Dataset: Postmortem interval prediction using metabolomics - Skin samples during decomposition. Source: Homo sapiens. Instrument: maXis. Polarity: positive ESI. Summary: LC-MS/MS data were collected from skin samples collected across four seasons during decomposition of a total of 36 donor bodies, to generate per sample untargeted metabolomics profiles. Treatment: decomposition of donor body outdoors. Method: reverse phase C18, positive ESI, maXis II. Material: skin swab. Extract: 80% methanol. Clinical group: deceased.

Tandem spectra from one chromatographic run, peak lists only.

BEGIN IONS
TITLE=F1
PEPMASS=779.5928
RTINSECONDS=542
776.577 2
714.516 6
713.524 14
694.004 3
284.268 3
283.262 8
256.223 2
255.232 6
228.198 10
227.201 100
199.169 5
171.141 7
115.114 2
END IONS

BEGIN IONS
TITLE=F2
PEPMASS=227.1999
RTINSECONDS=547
227.198 100
209.165 14
186.092 13
170.193 6
159.005 10
127.095 15
125.088 13
END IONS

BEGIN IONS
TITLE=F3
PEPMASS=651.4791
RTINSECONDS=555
651.477 100
649.486 2
649.437 3
648.473 3
648.423 3
499.340 2
371.236 5
368.347 2
339.110 3
338.107 8
338.092 9
337.102 61
337.011 2
276.147 2
269.158 2
255.194 2
227.202 3
211.113 2
183.088 2
167.094 2
166.874 2
113.094 2
END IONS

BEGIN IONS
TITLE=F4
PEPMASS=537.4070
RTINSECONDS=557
537.407 100
532.264 1
525.981 1
520.485 1
519.434 1
489.782 1
481.211 1
432.099 1
398.321 1
284.311 2
271.221 1
224.974 2
211.143 2
191.141 2
END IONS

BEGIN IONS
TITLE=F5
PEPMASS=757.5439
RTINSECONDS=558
757.540 100
755.524 48
755.389 4
755.219 3
613.419 3
601.412 3
597.469 2
557.366 2
530.319 2
501.290 7
447.314 2
373.171 2
357.135 3
337.192 2
319.131 3
286.139 3
253.210 2
227.161 4
201.072 2
199.100 2
197.087 4
177.095 2
END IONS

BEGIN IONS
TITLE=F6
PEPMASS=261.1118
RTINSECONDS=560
261.109 100
260.174 14
END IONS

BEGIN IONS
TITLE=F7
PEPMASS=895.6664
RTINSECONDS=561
895.657 8
892.587 7
891.644 8
891.566 11
465.336 5
417.153 6
365.161 5
359.281 6
311.302 19
303.199 7
284.285 5
283.279 6
283.236 6
256.238 14
255.234 60
253.186 6
229.210 8
228.203 12
227.198 100
199.175 14
199.143 6
171.136 18
END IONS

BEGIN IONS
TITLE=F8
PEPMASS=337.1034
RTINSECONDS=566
337.099 100
332.899 2
303.275 7
296.306 4
279.106 4
114.086 1
111.119 6
END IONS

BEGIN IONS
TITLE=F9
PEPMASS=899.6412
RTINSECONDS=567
899.649 100
897.445 12
896.659 13
832.565 7
830.615 22
829.608 25
786.572 11
785.539 35
785.448 7
523.347 7
371.238 7
295.212 8
284.270 8
255.233 28
254.119 9
233.069 9
228.213 13
227.186 17
227.164 12
175.141 12
173.108 9
99.085 10
END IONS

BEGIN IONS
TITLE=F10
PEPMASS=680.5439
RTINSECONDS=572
680.545 76
387.313 7
367.133 7
366.138 30
365.138 100
365.040 7
338.122 14
338.094 17
337.102 31
321.128 6
285.258 10
283.247 10
261.210 6
257.235 19
256.230 28
255.227 26
229.203 13
228.205 18
227.198 32
226.218 15
211.092 9
165.056 6
END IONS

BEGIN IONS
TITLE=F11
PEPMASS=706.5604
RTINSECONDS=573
706.557 100
704.505 2
703.475 2
661.034 2
510.361 2
424.295 2
407.279 3
366.140 7
365.134 27
338.107 2
337.099 7
325.040 2
309.291 2
291.201 2
234.133 2
233.181 3
227.211 2
175.134 4
173.161 2
135.005 2
117.093 2
101.100 2
END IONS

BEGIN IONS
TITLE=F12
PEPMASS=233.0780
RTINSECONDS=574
233.079 100
97.036 17
END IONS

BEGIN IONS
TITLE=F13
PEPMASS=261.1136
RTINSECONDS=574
261.111 100
261.014 11
END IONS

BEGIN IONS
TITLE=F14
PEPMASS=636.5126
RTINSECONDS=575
636.507 100
634.476 16
633.508 55
633.461 27
617.508 18
444.170 17
381.245 15
378.246 22
325.188 16
308.294 16
297.046 16
279.228 13
256.237 45
255.245 21
255.204 26
255.160 17
228.207 17
227.200 18
215.128 14
187.166 14
157.127 19
81.035 13
END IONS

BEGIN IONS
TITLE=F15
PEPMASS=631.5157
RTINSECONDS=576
629.471 15
628.430 5
421.319 4
346.203 3
317.168 9
317.132 6
315.143 3
293.213 3
284.266 5
283.687 4
283.264 12
283.214 4
257.232 5
256.234 10
256.202 6
255.229 97
228.207 14
227.200 100
207.035 5
199.174 8
197.917 4
117.094 5
END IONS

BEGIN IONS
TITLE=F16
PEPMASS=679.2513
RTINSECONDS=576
677.396 4
676.461 5
663.502 3
589.444 3
485.368 3
481.344 9
374.258 3
368.132 3
367.140 4
367.110 4
366.138 22
366.089 3
365.136 100
338.105 11
337.103 48
337.041 4
330.167 3
283.256 3
255.236 7
227.192 6
201.190 3
105.924 3
END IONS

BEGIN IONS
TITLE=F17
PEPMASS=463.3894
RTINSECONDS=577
463.393 20
393.261 2
351.270 10
351.239 4
351.194 2
323.235 11
239.134 5
212.114 3
211.110 14
116.966 2
98.986 100
END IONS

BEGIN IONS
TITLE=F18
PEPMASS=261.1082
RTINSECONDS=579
261.105 100
189.173 13
189.114 11
END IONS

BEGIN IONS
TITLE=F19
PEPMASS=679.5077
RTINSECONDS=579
679.509 100
677.459 2
609.463 4
609.267 1
561.975 2
437.250 1
367.160 2
367.127 1
366.143 12
365.863 1
365.134 54
365.068 2
363.083 2
338.102 5
337.099 28
337.028 2
312.303 1
282.911 1
255.228 2
237.191 2
173.157 1
171.133 2
END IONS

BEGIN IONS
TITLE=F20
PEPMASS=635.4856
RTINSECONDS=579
635.478 100
633.498 12
632.581 8
632.523 8
632.385 10
618.511 6
617.490 6
533.389 6
486.380 6
365.108 6
355.250 6
353.226 16
341.126 7
337.089 7
325.185 7
321.211 7
311.259 6
294.942 5
293.142 8
283.248 9
262.107 7
257.120 5
END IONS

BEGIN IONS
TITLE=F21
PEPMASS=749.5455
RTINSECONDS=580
749.551 100
746.554 5
745.511 5
733.091 5
678.415 7
523.327 4
505.331 5
470.304 6
429.295 4
382.969 4
379.997 5
365.138 5
365.100 4
340.303 4
313.213 7
309.249 5
309.157 5
283.283 5
274.063 4
229.214 6
227.196 7
173.150 4
END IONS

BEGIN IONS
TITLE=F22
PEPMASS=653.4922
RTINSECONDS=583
653.496 100
651.484 3
580.442 2
375.237 2
365.128 2
343.220 2
338.111 11
337.102 83
337.020 2
319.215 3
311.310 2
289.162 2
END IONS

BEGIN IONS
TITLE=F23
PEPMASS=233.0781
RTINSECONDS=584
233.079 100
208.914 12
END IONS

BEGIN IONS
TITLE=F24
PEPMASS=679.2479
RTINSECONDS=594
560.418 2
545.421 2
540.888 2
472.879 3
404.923 3
367.134 3
366.131 13
366.098 5
366.013 2
365.137 100
338.105 9
337.104 51
336.921 3
270.980 3
226.941 5
200.954 3
END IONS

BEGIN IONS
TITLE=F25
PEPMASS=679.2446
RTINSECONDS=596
609.912 5
540.872 7
527.335 4
473.862 5
472.908 8
404.918 5
367.150 5
366.143 27
366.098 8
365.130 100
365.077 6
364.106 5
337.108 89
337.071 14
336.934 4
226.952 21
212.771 5
200.960 5
200.941 5
200.909 4
194.997 5
90.974 4
END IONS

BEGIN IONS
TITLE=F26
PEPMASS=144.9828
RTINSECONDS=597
144.985 95
138.995 5
135.993 5
135.966 9
134.985 8
134.962 5
132.953 13
131.961 4
128.966 7
122.965 7
121.967 100
117.980 10
116.976 18
115.968 8
114.947 6
114.915 2
103.956 18
100.111 8
END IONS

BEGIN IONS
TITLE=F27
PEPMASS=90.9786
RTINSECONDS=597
88.609 52
88.177 48
88.059 100
END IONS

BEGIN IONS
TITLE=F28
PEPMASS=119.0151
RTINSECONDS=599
114.966 65
113.966 74
112.951 100
END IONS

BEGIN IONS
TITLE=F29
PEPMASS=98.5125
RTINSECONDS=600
88.955 31
88.006 41
87.005 100
END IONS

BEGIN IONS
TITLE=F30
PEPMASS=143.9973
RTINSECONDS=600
144.000 13
135.998 14
133.972 24
133.947 19
132.966 33
125.989 19
123.948 12
122.022 52
121.970 100
120.020 12
116.030 8
114.962 13
103.934 12
102.972 20
93.017 5
92.069 7
91.993 6
84.960 20
84.947 18
END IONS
